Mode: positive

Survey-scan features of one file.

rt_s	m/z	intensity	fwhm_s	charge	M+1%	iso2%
2437	453.167	1.2e4	11	-	-	-
2437	1101.764	8.9e3	95	-	-	-
2437	415.191	7.6e3	14	-	-	-
2439	188.019	2.5e4	38	-	-	-
2439	376.021	1.2e4	42	-	-	-
2439	235.185	9.8e3	48	-	-	-
2440	389.111	1.6e4	104	-	-	-
2440	235.173	9.2e3	43	-	-	-
2442	778.523	2.1e4	22	-	-	-
2442	223.593	1.6e4	12	-	-	-
2442	117.589	1.5e4	23	-	-	-
2442	345.282	1.2e4	61	-	-	-
2444	339.345	2.6e4	28	-	-	-
2444	463.130	2.2e4	96	-	-	-
2444	249.205	1.4e4	10	-	-	-
2444	304.646	1.1e4	28	-	-	-
2444	561.818	9.1e3	37	-	-	-
2446	309.997	2.0e4	15	-	-	-
2446	728.367	1.2e4	16	-	-	-
2446	611.262	9.8e3	28	-	-	-
2446	381.026	5.4e3	9	-	-	-
2447	381.035	3.8e4	23	1	18	-
2447	383.367	2.5e4	37	-	-	-
2447	379.044	1.2e4	37	-	-	-
2447	266.227	7.8e3	24	-	-	-
2447	546.278	7.0e3	11	-	-	-
2447	811.439	5.9e3	14	-	-	-
2449	308.000	2.5e4	19	-	-	-
2449	480.157	2.0e4	41	-	-	-
2449	449.266	1.5e4	27	-	-	-
2449	359.261	9.6e3	60	-	-	-
2451	609.235	9.0e3	14	-	-	-
2453	381.036	3.1e4	13	-	-	-
2453	189.018	1.6e4	29	-	-	-
2455	117.590	1.5e4	23	-	-	-
2455	779.526	1.3e4	37	-	-	-
2456	308.000	1.9e4	9	-	-	-
2456	249.206	1.9e4	25	-	-	-
2456	304.646	6.2e3	7	-	-	-
2458	778.499	2.2e4	158	-	-	-
